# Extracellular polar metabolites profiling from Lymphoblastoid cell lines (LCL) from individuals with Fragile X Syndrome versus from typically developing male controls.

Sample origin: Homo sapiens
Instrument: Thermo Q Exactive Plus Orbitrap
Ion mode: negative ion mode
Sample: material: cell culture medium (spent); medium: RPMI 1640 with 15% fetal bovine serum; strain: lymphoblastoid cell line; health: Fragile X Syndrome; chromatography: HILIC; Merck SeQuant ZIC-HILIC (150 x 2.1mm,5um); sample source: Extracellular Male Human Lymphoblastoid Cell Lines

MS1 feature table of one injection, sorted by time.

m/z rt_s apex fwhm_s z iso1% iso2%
352.041 196 3.5e5 19 - - -
375.031 196 2.4e5 17 1 25 4
729.088 196 1.7e5 10 1 46 -
188.035 196 1.4e5 23 - - -
190.054 196 1.0e5 26 - - -
242.013 196 8.8e4 11 - - -
415.023 196 8.2e4 16 1 21 -
112.050 196 5.7e4 47 - - -
199.081 196 4.9e4 20 - - -
84.044 198 5.7e4 9 - - -
192.088 198 5.1e4 6 - - -
108.933 198 4.3e4 48 - - -
398.034 198 1.4e5 16 1 22 -
198.513 199 7.8e4 17 - - -
257.078 200 6.2e4 20 - - -
423.123 200 5.8e4 18 1 22 -
192.048 200 4.6e4 6 - - -
176.065 200 4.4e4 12 - - -
96.044 200 4.3e4 6 - - -
107.037 202 1.1e5 6 - - -
174.022 202 1.0e5 19 - - -
142.050 202 5.1e4 16 - - -
143.915 202 5.0e4 32 - - -
124.039 202 4.5e4 6 - - -
117.054 203 3.2e5 31 - - -
92.994 203 4.9e4 17 - - -
357.062 203 4.3e4 16 - - -
176.038 205 1.2e5 20 - - -
103.998 205 6.2e4 20 - - -
124.014 205 5.4e4 6 - - -
195.067 205 5.4e4 15 - - -
135.944 205 5.3e4 73 - - -
93.044 205 4.8e4 7 - - -
83.032 205 4.7e4 10 - - -
175.025 206 5.1e4 15 - - -
122.966 208 5.7e4 42 - - -
328.151 208 8.9e4 38 1 15 -
131.060 211 6.0e4 20 - - -
281.116 211 5.6e4 12 - - -
129.045 211 4.8e4 10 - - -
198.041 211 4.5e4 9 - - -
144.065 212 1.2e5 22 - - -
92.928 212 5.8e4 45 - - -
115.919 212 5.2e4 15 - - -
189.067 214 9.3e4 44 - - -
139.075 214 7.3e4 16 - - -
219.088 215 8.2e4 10 - - -
197.057 215 6.1e4 17 - - -
215.068 215 5.7e4 25 - - -
134.054 215 5.5e4 25 - - -
112.050 215 5.1e4 35 - - -
214.109 215 4.8e4 17 - - -
206.068 215 4.4e4 7 - - -
97.003 216 1.0e5 73 - - -
123.066 216 6.5e4 26 - - -
207.088 216 6.4e4 41 - - -
126.030 216 6.0e4 16 - - -
174.041 216 5.7e4 17 - - -
126.055 216 5.3e4 33 - - -
92.013 216 4.7e4 20 - - -
162.892 216 4.6e4 7 - - -
168.077 216 4.3e4 23 - - -
119.048 218 4.3e4 10 - - -
117.020 219 2.0e5 20 - - -
103.998 219 6.2e4 16 - - -
168.041 219 5.6e4 23 - - -
72.992 219 5.1e4 26 - - -
167.045 219 4.6e4 10 - - -
124.039 219 4.3e4 12 - - -
106.043 221 8.3e4 22 - - -
100.998 221 7.9e4 44 - - -
93.044 221 6.8e4 43 - - -
151.070 221 5.6e4 23 - - -
102.055 221 5.6e4 22 - - -
164.065 221 5.4e4 44 - - -
195.067 221 5.2e4 6 - - -
148.070 221 5.1e4 20 - - -
72.008 221 4.8e4 39 - - -
137.054 221 4.5e4 17 - - -
87.044 222 4.5e5 23 - - -
267.091 222 1.1e5 29 - - -
227.997 222 9.2e4 12 - - -
158.126 222 6.7e4 52 - - -
133.991 222 6.1e4 13 - - -
115.919 222 4.3e4 19 - - -
193.061 224 6.1e4 16 - - -
162.892 224 4.3e4 9 - - -
255.992 225 6.5e4 10 - - -
134.912 225 6.3e4 107 - - -
187.081 225 5.9e4 19 - - -
138.019 225 5.1e4 49 - - -
152.001 225 4.7e4 10 - - -
131.060 225 4.3e4 9 - - -
177.022 227 4.2e5 17 1 12 -
194.045 227 2.6e5 13 - - -
74.992 227 5.2e4 16 - - -
178.046 227 4.8e4 16 - - -
204.033 228 4.5e4 13 - - -
150.055 230 3.8e5 16 - - -
345.126 230 1.7e5 10 1 27 -
267.992 230 1.1e5 13 1 10 -
212.002 230 1.0e5 14 - - -
138.055 231 1.2e5 25 - - -
80.010 232 5.2e4 75 - - -
135.066 235 2.1e5 62 - - -
193.072 235 1.3e5 43 - - -
137.046 235 1.2e5 10 - - -
158.054 235 8.7e4 75 - - -
213.051 235 8.0e4 17 - - -
121.003 235 7.7e4 10 - - -
281.089 235 7.0e4 16 1 9 -
106.043 235 6.9e4 12 - - -
197.057 235 6.7e4 9 - - -
146.046 235 6.6e4 6 - - -
155.082 235 5.9e4 29 - - -
73.016 235 5.4e4 22 - - -
137.054 235 5.4e4 25 - - -
149.071 235 5.2e4 10 - - -
178.072 235 5.1e4 7 - - -
139.061 235 5.1e4 9 - - -
124.059 235 5.0e4 13 - - -
214.109 235 4.9e4 13 - - -
125.071 235 4.9e4 28 - - -
163.050 235 4.9e4 13 - - -
96.976 235 4.4e4 22 - - -
176.071 235 4.3e4 22 - - -
166.050 237 2.2e5 19 - - -
181.051 237 4.6e4 17 - - -
181.994 237 4.3e4 6 - - -
205.069 238 7.7e4 14 - - -
151.070 238 5.1e4 23 - - -
225.089 240 3.3e5 66 - - -
155.035 240 2.0e5 12 - - -
255.089 240 1.9e5 19 - - -
172.051 240 1.3e5 13 - - -
197.082 240 1.2e5 12 - - -
131.043 240 9.6e4 45 - - -
266.116 240 9.5e4 3 - - -
189.089 240 8.9e4 6 - - -
217.084 240 8.7e4 10 - - -
106.043 240 8.6e4 16 - - -
220.084 240 7.5e4 4 - - -
352.106 240 7.4e4 26 - - -
252.088 240 7.4e4 20 - - -
141.029 240 7.0e4 89 - - -
136.998 240 6.9e4 20 - - -
96.044 240 6.8e4 39 - - -
246.100 240 6.5e4 5 - - -
134.054 240 6.1e4 10 - - -
112.998 240 6.1e4 94 - - -
163.070 240 6.0e4 22 - - -
131.060 240 5.8e4 7 - - -
71.012 240 5.7e4 16 - - -
126.030 240 5.7e4 14 - - -
152.082 240 5.6e4 29 - - -
190.081 240 5.3e4 9 - - -
176.065 240 5.2e4 7 - - -
167.045 240 5.1e4 9 - - -
206.068 240 5.1e4 6 - - -
254.105 240 4.9e4 12 - - -
119.048 240 4.9e4 10 - - -
224.057 240 4.8e4 4 - - -
115.919 240 4.8e4 9 - - -
258.100 240 4.6e4 13 - - -
112.014 240 4.5e4 25 - - -
107.049 240 4.5e4 6 - - -
265.121 240 4.5e4 6 - - -
164.034 240 4.4e4 7 - - -
124.039 240 4.3e4 13 - - -
242.013 241 1.9e5 12 1 11 -
136.039 241 5.1e4 26 - - -
211.061 243 1.2e5 17 - - -
142.050 243 5.7e4 36 - - -
176.071 243 4.4e4 6 - - -
179.034 244 6.5e4 16 - - -
103.998 244 5.8e4 20 - - -
122.966 244 4.7e4 16 - - -
186.040 245 1.2e5 17 - - -
174.041 245 6.6e4 30 - - -
127.014 245 4.8e4 7 - - -
126.030 245 4.5e4 10 - - -
181.051 247 5.4e4 12 - - -
123.066 247 5.2e4 22 - - -
189.089 247 4.9e4 13 - - -
106.037 248 6.1e4 7 - - -
187.081 248 6.1e4 25 - - -
197.057 248 5.5e4 10 - - -
72.992 248 5.3e4 7 - - -
404.165 250 5.1e4 40 - - -
227.997 251 2.0e5 13 1 5 -
136.998 251 8.5e4 29 - - -
115.002 251 6.6e4 25 - - -
181.017 251 5.5e4 10 - - -
170.071 251 4.8e4 14 - - -
290.105 252 1.1e5 29 - - -
157.076 253 1.1e5 27 - - -
156.065 253 4.4e4 13 - - -
342.598 254 1.1e5 53 - - -
118.926 254 8.4e4 74 - - -
389.091 254 7.0e4 22 - - -
